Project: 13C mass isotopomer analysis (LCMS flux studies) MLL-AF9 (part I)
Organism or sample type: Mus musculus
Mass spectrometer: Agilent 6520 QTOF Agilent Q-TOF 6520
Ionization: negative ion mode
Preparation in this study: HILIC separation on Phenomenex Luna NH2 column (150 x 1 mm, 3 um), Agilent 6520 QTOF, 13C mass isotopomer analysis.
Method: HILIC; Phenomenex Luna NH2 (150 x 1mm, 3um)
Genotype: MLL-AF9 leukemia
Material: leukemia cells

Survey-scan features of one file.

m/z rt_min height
156.945 26.44 4.3e3
197.807 26.44 2.5e3
221.842 26.46 1.6e3
545.283 26.46 1.3e3
219.845 26.47 2.3e3
681.338 26.47 1.8e3
676.329 26.47 1.4e3
308.188 26.47 1.2e3
723.348 26.49 1.9e3
693.340 26.49 1.8e3
527.276 26.49 1.7e3
710.344 26.49 1.5e3
703.348 26.49 1.4e3
696.323 26.49 1.3e3
694.336 26.49 1.3e3
621.293 26.49 1.3e3
649.329 26.49 1.3e3
268.155 26.51 4.0e3
703.336 26.51 1.6e3
692.341 26.51 1.5e3
738.341 26.51 1.5e3
707.354 26.52 2.4e3
634.258 26.52 2.1e3
680.320 26.52 1.9e3
682.328 26.52 1.7e3
721.351 26.52 1.3e3
876.388 26.52 1.2e3
705.347 26.54 1.9e3
737.355 26.54 1.6e3
725.352 26.54 1.5e3
738.350 26.54 1.4e3
736.351 26.54 1.4e3
857.415 26.54 1.4e3
648.299 26.54 1.3e3
329.230 26.56 2.1e3
691.347 26.56 2.0e3
675.342 26.56 1.9e3
739.355 26.56 1.8e3
451.303 26.56 1.6e3
855.426 26.56 1.5e3
683.336 26.56 1.4e3
767.369 26.56 1.3e3
695.333 26.56 1.2e3
661.369 26.57 2.6e3
195.810 26.57 2.1e3
755.374 26.57 1.9e3
839.416 26.57 1.6e3
505.269 26.57 1.5e3
479.295 26.59 1.7e3
679.337 26.59 1.6e3
165.039 26.59 1.6e3
769.366 26.59 1.6e3
947.438 26.59 1.2e3
171.137 26.61 2.5e3
234.919 26.61 1.6e3
465.282 26.61 1.5e3
754.371 26.61 1.4e3
437.289 26.61 1.3e3
712.338 26.61 1.3e3
891.408 26.61 1.2e3
620.305 26.61 1.2e3
837.422 26.62 2.0e3
326.035 26.62 1.5e3
713.342 26.62 1.4e3
477.264 26.62 1.3e3
783.397 26.62 1.2e3
697.345 26.64 2.3e3
689.349 26.64 2.2e3
458.224 26.64 1.5e3
666.322 26.64 1.5e3
679.349 26.64 1.5e3
727.359 26.64 1.4e3
729.351 26.64 1.2e3
699.358 26.66 1.7e3
873.408 26.66 1.5e3
460.231 26.66 1.4e3
692.343 26.66 1.2e3
503.272 26.67 3.4e3
929.438 26.67 1.8e3
875.414 26.67 1.7e3
663.345 26.69 2.5e3
753.371 26.69 2.4e3
488.271 26.69 2.0e3
351.230 26.69 1.9e3
330.977 26.69 1.4e3
949.425 26.69 1.2e3
315.253 26.71 3.6e3
486.249 26.71 2.1e3
501.663 26.71 1.9e3
358.158 26.71 1.2e3
433.291 26.71 1.2e3
501.264 26.72 2.8e3
199.169 26.72 2.2e3
929.427 26.72 1.7e3
273.153 26.74 4.9e3
515.280 26.74 3.2e3
529.286 26.74 2.7e3
1030.356 26.74 2.3e3
121.035 26.74 1.8e3
516.273 26.74 1.5e3
725.359 26.74 1.3e3
620.295 26.74 1.3e3
461.274 26.74 1.2e3
514.670 26.76 5.1e3
517.267 26.76 2.4e3
380.975 26.76 1.9e3
444.970 26.76 1.2e3
489.274 26.77 3.1e3
401.194 26.77 1.4e3
791.362 26.77 1.2e3
504.273 26.79 1.5e3
472.247 26.81 2.1e3
515.674 26.81 1.8e3
635.351 26.81 1.7e3
430.978 26.81 1.5e3
349.072 26.82 2.2e3
494.968 26.82 1.6e3
811.410 26.82 1.3e3
324.069 26.82 1.3e3
617.342 26.82 1.2e3
444.238 26.84 2.1e3
502.261 26.84 1.6e3
365.094 26.84 1.3e3
117.036 26.84 1.3e3
297.239 26.84 1.2e3
383.069 26.84 1.2e3
455.132 26.86 4.4e3
247.045 26.86 3.6e3
513.293 26.86 2.9e3
679.220 26.86 1.8e3
363.053 26.86 1.7e3
480.969 26.86 1.3e3
121.030 26.86 1.3e3
473.264 26.86 1.2e3
563.117 26.87 2.9e3
544.966 26.87 1.6e3
449.015 26.87 1.4e3
447.016 26.89 2.9e3
679.340 26.89 1.5e3
530.294 26.89 1.2e3
487.280 26.91 4.9e3
489.274 26.91 2.8e3
279.232 26.91 2.7e3
353.013 26.91 2.4e3
347.092 26.91 1.8e3
531.282 26.91 1.6e3
241.215 26.92 5.3e3
253.215 26.92 2.1e3
403.044 26.92 1.8e3
594.963 26.92 1.6e3
223.027 26.94 5.7e3
239.059 26.94 4.9e3
505.271 26.94 1.5e3
192.067 26.94 1.2e3
271.153 26.96 3.1e3
516.276 26.96 1.4e3
446.235 26.96 1.3e3
517.270 26.97 2.2e3
499.278 26.97 2.0e3
358.155 26.97 1.4e3
644.958 26.97 1.3e3
257.922 26.99 1.9e3
306.075 27.01 1.8e3
500.273 27.01 1.2e3
474.236 27.01 1.2e3
329.090 27.01 1.2e3
255.822 27.02 1.4e3
199.803 27.02 1.3e3
249.158 27.04 3.8e3
293.176 27.04 2.8e3
312.907 27.04 1.9e3
461.272 27.04 1.4e3
694.956 27.06 1.6e3
388.129 27.06 1.6e3
415.176 27.06 1.4e3
471.256 27.06 1.3e3
336.896 27.07 1.4e3
299.076 27.07 1.3e3
545.288 27.07 1.2e3
191.054 27.07 1.2e3
425.059 27.09 2.3e3
307.193 27.09 1.8e3
331.102 27.09 1.6e3
257.817 27.09 1.4e3
337.205 27.09 1.3e3
449.035 27.09 1.3e3
463.034 27.11 3.1e3
271.156 27.11 3.0e3
269.247 27.11 2.9e3
488.269 27.11 1.6e3
665.329 27.11 1.6e3
497.282 27.11 1.5e3
274.051 27.11 1.5e3
174.058 27.11 1.5e3
599.317 27.11 1.2e3
321.208 27.11 1.2e3
276.930 27.11 1.2e3
340.198 27.12 1.6e3
234.921 27.12 1.3e3
421.079 27.14 1.5e3
